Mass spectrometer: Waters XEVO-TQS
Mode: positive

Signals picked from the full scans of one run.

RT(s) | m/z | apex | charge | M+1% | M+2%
376 | 327.448 | 7.5e7 | - | - | -
376 | 328.600 | 7.4e7 | - | - | -
376 | 328.664 | 7.2e7 | - | - | -
376 | 329.305 | 6.6e7 | - | - | -
376 | 328.536 | 6.5e7 | - | - | -
376 | 329.369 | 6.1e7 | - | - | -
376 | 327.512 | 5.2e7 | - | - | -
380 | 446.730 | 8.3e7 | - | - | -
380 | 448.010 | 7.7e7 | - | - | -
380 | 448.074 | 7.6e7 | - | - | -
380 | 790.074 | 7.3e7 | - | - | -
380 | 790.202 | 7.0e7 | - | - | -
380 | 790.010 | 7.0e7 | - | - | -
380 | 790.138 | 6.6e7 | - | - | -
380 | 448.138 | 6.3e7 | - | - | -
380 | 448.202 | 5.6e7 | - | - | -
386 | 126.317 | 1.5e7 | - | - | -
386 | 166.469 | 1.3e7 | - | - | -
388 | 279.297 | 3.1e7 | - | - | -
388 | 279.233 | 3.0e7 | - | - | -
388 | 138.997 | 1.3e7 | - | - | -
388 | 138.933 | 1.3e7 | - | - | -
388 | 139.061 | 1.2e7 | - | - | -
388 | 139.189 | 1.1e7 | - | - | -
391 | 146.361 | 2.8e7 | - | - | -
391 | 146.105 | 2.8e7 | - | - | -
391 | 146.233 | 2.6e7 | - | - | -
391 | 145.785 | 2.6e7 | - | - | -
391 | 145.977 | 2.5e7 | - | - | -
391 | 145.849 | 2.5e7 | - | - | -
391 | 146.041 | 2.5e7 | - | - | -
391 | 146.169 | 2.4e7 | - | - | -
391 | 145.657 | 2.4e7 | - | - | -
391 | 145.913 | 2.4e7 | - | - | -
391 | 145.721 | 2.3e7 | - | - | -
391 | 146.297 | 2.2e7 | - | - | -
391 | 145.593 | 2.1e7 | - | - | -
391 | 183.054 | 1.3e7 | - | - | -
391 | 138.740 | 1.2e7 | - | - | -
391 | 139.253 | 9.7e6 | - | - | -
397 | 463.120 | 1.9e7 | - | - | -
397 | 462.928 | 1.8e7 | - | - | -
397 | 462.864 | 1.5e7 | - | - | -
397 | 462.672 | 1.5e7 | - | - | -
397 | 463.184 | 1.4e7 | - | - | -
397 | 462.800 | 1.2e7 | - | - | -
397 | 462.608 | 1.2e7 | - | - | -
399 | 147.898 | 6.9e7 | - | - | -
399 | 148.026 | 6.9e7 | - | - | -
399 | 147.962 | 6.9e7 | - | - | -
399 | 148.090 | 6.9e7 | - | - | -
399 | 148.154 | 6.4e7 | - | - | -
399 | 147.834 | 6.3e7 | - | - | -
399 | 148.218 | 6.0e7 | - | - | -
399 | 147.770 | 6.0e7 | - | - | -
399 | 147.706 | 5.8e7 | - | - | -
399 | 147.642 | 5.3e7 | - | - | -
399 | 147.514 | 3.5e7 | - | - | -
399 | 463.312 | 1.4e7 | - | - | -
401 | 656.210 | 8.5e7 | - | - | -
401 | 656.146 | 8.5e7 | - | - | -
401 | 658.643 | 8.2e7 | - | - | -
401 | 658.707 | 8.1e7 | - | - | -
401 | 658.579 | 7.7e7 | - | - | -
401 | 658.835 | 7.5e7 | - | - | -
401 | 658.963 | 7.4e7 | - | - | -
401 | 658.771 | 7.3e7 | - | - | -
401 | 658.899 | 7.3e7 | - | - | -
401 | 659.027 | 7.1e7 | - | - | -
401 | 658.003 | 6.9e7 | - | - | -
401 | 659.091 | 6.8e7 | - | - | -
401 | 658.067 | 6.4e7 | - | - | -
401 | 658.195 | 6.0e7 | - | - | -
401 | 658.131 | 6.0e7 | - | - | -
401 | 658.259 | 5.5e7 | - | - | -
401 | 659.347 | 5.2e7 | - | - | -
401 | 363.496 | 5.1e7 | - | - | -
401 | 659.411 | 4.7e7 | - | - | -
401 | 659.475 | 4.5e7 | - | - | -
401 | 659.603 | 4.0e7 | - | - | -
401 | 659.539 | 3.8e7 | - | - | -
401 | 363.560 | 3.4e7 | - | - | -
401 | 659.667 | 3.4e7 | - | - | -
401 | 659.795 | 3.2e7 | - | - | -
401 | 659.731 | 2.9e7 | - | - | -
401 | 363.624 | 2.8e7 | - | - | -
401 | 659.859 | 2.7e7 | - | - | -
401 | 660.051 | 2.4e7 | - | - | -
401 | 659.923 | 2.3e7 | - | - | -
401 | 358.245 | 2.3e7 | - | - | -
401 | 364.008 | 2.2e7 | - | - | -
401 | 363.816 | 1.9e7 | - | - | -
401 | 363.880 | 1.9e7 | - | - | -
401 | 364.200 | 1.9e7 | - | - | -
401 | 660.115 | 1.9e7 | - | - | -
401 | 364.136 | 1.9e7 | - | - | -
401 | 364.328 | 1.8e7 | - | - | -
401 | 364.264 | 1.7e7 | - | - | -
401 | 660.307 | 1.6e7 | - | - | -
401 | 660.883 | 1.5e7 | - | - | -
401 | 660.627 | 1.5e7 | - | - | -
401 | 660.435 | 1.4e7 | - | - | -
401 | 661.076 | 1.4e7 | - | - | -
401 | 660.563 | 1.4e7 | - | - | -
401 | 364.392 | 1.2e7 | - | - | -
403 | 363.752 | 2.0e7 | - | - | -
403 | 364.456 | 1.4e7 | - | - | -
403 | 465.041 | 9.1e6 | - | - | -
403 | 464.849 | 8.0e6 | - | - | -
405 | 253.940 | 2.2e7 | - | - | -
405 | 254.004 | 2.2e7 | - | - | -
405 | 183.118 | 1.4e7 | - | - | -
405 | 183.182 | 1.3e7 | - | - | -
405 | 182.926 | 1.3e7 | - | - | -
405 | 183.246 | 1.2e7 | - | - | -
405 | 182.606 | 1.1e7 | - | - | -
405 | 568.374 | 9.3e6 | - | - | -
405 | 100.188 | 9.1e6 | - | - | -
407 | 279.041 | 3.3e7 | - | - | -
407 | 278.849 | 3.3e7 | - | - | -
407 | 278.977 | 3.1e7 | - | - | -
407 | 278.785 | 3.1e7 | - | - | -
407 | 279.361 | 3.0e7 | - | - | -
407 | 278.593 | 2.2e7 | - | - | -
407 | 182.734 | 1.4e7 | - | - | -
407 | 182.670 | 1.3e7 | - | - | -
407 | 182.990 | 1.2e7 | - | - | -
407 | 99.804 | 1.1e7 | - | - | -
407 | 469.395 | 1.1e7 | - | - | -
407 | 279.617 | 9.1e6 | - | - | -
407 | 832.774 | 8.5e6 | - | - | -
409 | 327.192 | 9.4e6 | - | - | -
413 | 282.242 | 3.0e7 | - | - | -
413 | 282.307 | 2.8e7 | - | - | -
413 | 100.060 | 1.2e7 | - | - | -
413 | 99.868 | 1.1e7 | - | - | -
413 | 100.252 | 1.0e7 | - | - | -
413 | 100.124 | 9.4e6 | - | - | -
413 | 99.932 | 9.2e6 | - | - | -
415 | 251.827 | 4.0e7 | - | - | -
415 | 252.147 | 3.9e7 | - | - | -
415 | 251.891 | 3.9e7 | - | - | -
415 | 251.955 | 3.8e7 | - | - | -
415 | 251.763 | 3.7e7 | - | - | -
415 | 252.083 | 3.6e7 | - | - | -
415 | 364.840 | 3.0e7 | - | - | -
415 | 252.276 | 3.0e7 | - | - | -
415 | 365.096 | 2.9e7 | - | - | -
415 | 364.904 | 2.8e7 | - | - | -
415 | 251.571 | 2.8e7 | - | - | -
415 | 365.224 | 2.6e7 | - | - | -
415 | 265.786 | 2.6e7 | - | - | -
415 | 251.507 | 2.6e7 | - | - | -
415 | 365.032 | 2.6e7 | - | - | -
415 | 365.161 | 2.5e7 | - | - | -
415 | 365.289 | 2.5e7 | - | - | -
415 | 267.899 | 2.4e7 | - | - | -
415 | 253.812 | 2.4e7 | - | - | -
415 | 364.776 | 2.3e7 | - | - | -
415 | 364.968 | 2.3e7 | - | - | -
415 | 254.068 | 2.1e7 | - | - | -
415 | 253.748 | 2.1e7 | - | - | -
415 | 268.028 | 2.1e7 | - | - | -
415 | 267.963 | 2.1e7 | - | - | -
415 | 254.261 | 2.0e7 | - | - | -
415 | 253.620 | 1.9e7 | - | - | -
415 | 254.197 | 1.9e7 | - | - | -
415 | 364.712 | 1.8e7 | - | - | -
415 | 254.325 | 1.7e7 | - | - | -
415 | 252.468 | 1.3e7 | - | - | -
415 | 327.000 | 1.0e7 | - | - | -
415 | 99.996 | 9.3e6 | - | - | -
417 | 252.019 | 4.2e7 | - | - | -
417 | 251.699 | 4.0e7 | - | - | -
417 | 278.913 | 3.5e7 | - | - | -
417 | 252.212 | 3.2e7 | - | - | -
417 | 251.635 | 3.1e7 | - | - | -
417 | 278.721 | 2.9e7 | - | - | -
417 | 279.169 | 2.9e7 | - | - | -
417 | 253.876 | 2.4e7 | - | - | -
417 | 267.835 | 2.3e7 | - | - | -
417 | 253.684 | 2.3e7 | - | - | -
417 | 267.771 | 2.3e7 | - | - | -
417 | 265.850 | 2.2e7 | - | - | -
417 | 146.361 | 2.1e7 | - | - | -
417 | 145.849 | 2.0e7 | - | - | -
417 | 265.658 | 1.8e7 | - | - | -
417 | 266.042 | 1.8e7 | - | - | -
417 | 146.105 | 1.7e7 | - | - | -
421 | 476.949 | 8.2e7 | - | - | -
421 | 265.978 | 2.3e7 | - | - | -
423 | 806.398 | 8.0e7 | - | - | -
423 | 806.462 | 7.5e7 | - | - | -
423 | 500.126 | 7.2e7 | - | - | -
427 | 145.465 | 5.8e7 | - | - | -
427 | 265.722 | 2.4e7 | - | - | -
429 | 279.041 | 3.1e7 | - | - | -
433 | 657.682 | 2.7e7 | - | - | -
435 | 279.297 | 3.3e7 | - | - | -
435 | 279.105 | 3.3e7 | - | - | -
